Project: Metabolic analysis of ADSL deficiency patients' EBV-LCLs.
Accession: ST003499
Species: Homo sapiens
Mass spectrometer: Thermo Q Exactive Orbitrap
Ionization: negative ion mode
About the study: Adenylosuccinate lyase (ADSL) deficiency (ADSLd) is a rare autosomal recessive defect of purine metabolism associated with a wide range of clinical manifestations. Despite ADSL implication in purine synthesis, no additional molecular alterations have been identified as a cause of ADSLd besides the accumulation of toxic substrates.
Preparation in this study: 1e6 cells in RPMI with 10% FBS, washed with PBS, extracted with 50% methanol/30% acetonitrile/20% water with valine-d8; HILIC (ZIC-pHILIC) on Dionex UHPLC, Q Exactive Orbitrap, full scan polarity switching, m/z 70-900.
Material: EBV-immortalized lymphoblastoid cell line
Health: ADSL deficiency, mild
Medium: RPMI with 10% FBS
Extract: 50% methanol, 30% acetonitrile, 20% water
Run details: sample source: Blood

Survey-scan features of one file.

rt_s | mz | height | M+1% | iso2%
790 | 166.966 | 4.5e4 | - | -
790 | 641.913 | 4.5e4 | - | -
791 | 153.982 | 6.0e4 | - | -
791 | 219.208 | 5.1e4 | - | -
791 | 274.057 | 5.0e4 | - | -
791 | 549.940 | 4.2e4 | - | -
791 | 235.046 | 4.2e4 | - | -
793 | 201.041 | 5.5e4 | - | -
793 | 312.892 | 5.3e4 | - | -
794 | 125.900 | 1.5e5 | - | -
794 | 174.938 | 8.3e4 | - | -
794 | 210.992 | 6.7e4 | - | -
794 | 198.023 | 5.5e4 | - | -
794 | 170.090 | 5.2e4 | - | -
794 | 193.087 | 4.2e4 | - | -
794 | 226.942 | 4.1e4 | - | -
795 | 103.999 | 5.2e5 | - | -
795 | 98.967 | 2.0e5 | - | -
795 | 118.942 | 1.7e5 | - | -
795 | 94.993 | 1.2e5 | - | -
795 | 216.920 | 1.1e5 | - | -
795 | 264.952 | 7.0e4 | - | -
795 | 368.969 | 5.7e4 | - | -
796 | 266.901 | 1.4e5 | - | -
796 | 238.901 | 5.8e4 | - | -
796 | 156.949 | 4.5e4 | - | -
796 | 121.066 | 4.4e4 | - | -
798 | 244.953 | 1.9e5 | - | -
798 | 261.073 | 1.7e5 | - | -
798 | 336.878 | 6.6e4 | - | -
798 | 123.045 | 4.4e4 | - | -
798 | 227.129 | 4.3e4 | - | -
798 | 314.896 | 4.2e4 | - | -
799 | 322.930 | 8.9e4 | - | -
800 | 154.966 | 5.1e5 | - | -
800 | 247.057 | 2.9e5 | - | -
800 | 229.047 | 6.1e4 | - | -
800 | 330.902 | 5.7e4 | - | -
800 | 137.001 | 5.2e4 | - | -
800 | 374.952 | 4.5e4 | - | -
801 | 103.999 | 4.8e5 | - | -
801 | 80.917 | 2.5e5 | - | -
801 | 246.062 | 7.2e4 | - | -
801 | 123.009 | 5.2e4 | - | -
801 | 219.141 | 4.6e4 | - | -
801 | 245.067 | 4.3e4 | - | -
803 | 125.900 | 1.3e5 | - | -
803 | 358.870 | 1.3e5 | - | -
803 | 380.852 | 1.1e5 | - | -
803 | 87.020 | 6.0e4 | - | -
803 | 187.025 | 5.4e4 | - | -
803 | 251.149 | 4.8e4 | - | -
803 | 222.765 | 4.7e4 | - | -
804 | 173.046 | 1.2e5 | - | -
804 | 350.861 | 4.7e4 | - | -
804 | 233.067 | 4.3e4 | - | -
805 | 96.977 | 2.0e5 | - | -
805 | 175.061 | 2.0e5 | - | -
805 | 241.072 | 4.6e4 | - | -
805 | 522.793 | 4.2e4 | - | -
806 | 116.929 | 4.9e5 | - | -
806 | 254.882 | 1.9e5 | - | -
806 | 219.167 | 9.0e4 | - | -
806 | 195.051 | 4.9e4 | - | -
806 | 217.072 | 4.8e4 | - | -
806 | 219.208 | 4.4e4 | - | -
808 | 80.012 | 3.7e5 | - | -
808 | 147.030 | 3.3e5 | - | -
808 | 260.893 | 2.1e5 | - | -
808 | 118.918 | 1.5e5 | - | -
808 | 140.072 | 1.5e5 | - | -
808 | 191.056 | 7.6e4 | - | -
808 | 203.056 | 7.0e4 | - | -
808 | 199.098 | 6.8e4 | - | -
808 | 219.051 | 5.9e4 | - | -
809 | 252.884 | 1.9e5 | - | -
809 | 184.062 | 8.3e4 | - | -
809 | 193.035 | 6.4e4 | - | -
809 | 169.123 | 4.8e4 | - | -
809 | 155.035 | 4.3e4 | - | -
810 | 96.979 | 4.8e4 | - | -
810 | 94.984 | 4.7e4 | - | -
810 | 396.817 | 4.5e4 | - | -
810 | 101.036 | 4.2e4 | - | -
811 | 187.061 | 9.2e4 | - | -
811 | 294.868 | 7.3e4 | - | -
811 | 332.860 | 7.1e4 | - | -
811 | 229.072 | 6.9e4 | - | -
811 | 177.040 | 6.4e4 | - | -
811 | 227.093 | 5.6e4 | - | -
811 | 330.862 | 5.6e4 | - | -
811 | 159.030 | 5.2e4 | - | -
813 | 80.917 | 3.6e5 | - | -
813 | 189.041 | 1.5e5 | - | -
813 | 259.083 | 5.2e4 | - | -
813 | 374.835 | 5.2e4 | - | -
813 | 181.014 | 5.1e4 | - | -
813 | 500.811 | 4.9e4 | - | -
814 | 76.970 | 2.1e5 | - | -
814 | 125.900 | 1.5e5 | - | -
815 | 103.999 | 4.4e5 | - | -
815 | 78.919 | 3.1e5 | - | -
815 | 290.968 | 1.5e5 | - | -
815 | 99.056 | 9.9e4 | - | -
817 | 238.128 | 1.5e5 | - | -
817 | 199.061 | 6.6e4 | - | -
817 | 109.041 | 4.9e4 | - | -
817 | 108.046 | 4.5e4 | - | -
818 | 175.025 | 2.2e5 | - | -
818 | 604.071 | 2.1e5 | 30 | -
818 | 161.046 | 1.5e5 | - | -
818 | 192.920 | 1.4e5 | - | -
818 | 92.996 | 8.4e4 | - | -
818 | 188.093 | 7.2e4 | - | -
818 | 185.046 | 4.8e4 | - | -
819 | 205.035 | 1.9e5 | - | -
819 | 125.900 | 1.5e5 | - | -
819 | 300.885 | 1.2e5 | - | -
820 | 96.960 | 4.0e5 | - | -
820 | 158.944 | 3.5e5 | - | -
820 | 189.077 | 4.9e4 | - | -
822 | 147.030 | 3.4e5 | - | -
822 | 201.077 | 6.7e4 | - | -
823 | 73.030 | 4.8e5 | - | -
823 | 94.993 | 1.9e5 | - | -
823 | 402.834 | 6.5e4 | - | -
823 | 191.029 | 5.1e4 | - | -
823 | 211.098 | 4.4e4 | - | -
824 | 87.009 | 3.5e5 | - | -
824 | 111.009 | 3.1e5 | - | -
824 | 442.018 | 2.7e5 | 16 | -
824 | 231.088 | 4.8e4 | - | -
824 | 213.150 | 4.4e4 | - | -
827 | 85.030 | 3.2e5 | - | -
827 | 235.954 | 2.0e5 | - | -
827 | 215.093 | 5.7e4 | - | -
828 | 166.023 | 6.5e4 | - | -
828 | 198.937 | 4.9e4 | - | -
829 | 140.919 | 2.3e5 | - | -
829 | 125.900 | 1.4e5 | - | -
829 | 163.040 | 4.2e4 | - | -
831 | 114.056 | 2.9e5 | - | -
831 | 142.917 | 2.5e5 | - | -
831 | 94.993 | 1.6e5 | - | -
831 | 193.072 | 9.3e4 | - | -
831 | 96.985 | 7.8e4 | - | -
831 | 139.077 | 4.6e4 | - | -
831 | 504.946 | 4.5e4 | - | -
831 | 269.103 | 4.4e4 | - | -
832 | 134.895 | 4.1e5 | - | -
832 | 96.960 | 2.6e5 | - | -
832 | 114.934 | 2.2e5 | - | -
832 | 273.883 | 1.6e5 | - | -
832 | 350.861 | 8.5e4 | - | -
832 | 145.087 | 5.3e4 | - | -
832 | 196.895 | 5.3e4 | - | -
833 | 230.530 | 1.6e5 | - | -
833 | 238.109 | 7.9e4 | - | -
833 | 462.068 | 4.8e4 | - | -
833 | 94.978 | 4.6e4 | - | -
834 | 504.930 | 1.3e5 | 24 | -
834 | 251.962 | 9.1e4 | - | -
834 | 298.047 | 4.3e4 | - | -
836 | 129.056 | 4.2e5 | - | -
837 | 422.088 | 8.6e4 | - | -
837 | 183.078 | 5.1e4 | - | -
837 | 242.104 | 4.3e4 | - | -
838 | 239.140 | 4.0e5 | - | -
838 | 96.977 | 2.6e5 | - | -
838 | 313.931 | 9.2e4 | - | -
838 | 243.088 | 5.1e4 | - | -
838 | 219.161 | 4.1e4 | - | -
839 | 94.993 | 1.9e5 | - | -
839 | 248.024 | 8.6e4 | - | -
839 | 366.857 | 6.3e4 | - | -
839 | 96.973 | 6.1e4 | - | -
841 | 224.916 | 2.7e5 | - | -
841 | 125.900 | 1.6e5 | - | -
841 | 90.028 | 4.7e4 | - | -
842 | 310.994 | 5.0e4 | - | -
843 | 123.902 | 4.5e5 | - | -
843 | 103.999 | 3.3e5 | - | -
843 | 80.917 | 3.3e5 | - | -
844 | 120.046 | 5.6e4 | - | -
846 | 209.082 | 4.3e4 | - | -
847 | 579.028 | 1.7e5 | 26 | -
848 | 87.009 | 3.5e5 | - | -
848 | 118.051 | 4.5e4 | - | -
851 | 76.970 | 2.0e5 | - | -
851 | 125.900 | 1.2e5 | - | -
852 | 170.082 | 6.7e4 | - | -
852 | 266.741 | 4.7e4 | - | -
853 | 94.993 | 2.5e5 | - | -
853 | 481.978 | 1.1e5 | - | -
855 | 101.025 | 3.7e5 | - | -
855 | 103.999 | 3.0e5 | - | -
856 | 219.165 | 9.3e4 | - | -
856 | 316.850 | 6.2e4 | - | -
859 | 76.970 | 2.3e5 | - | -
859 | 197.082 | 5.1e4 | - | -
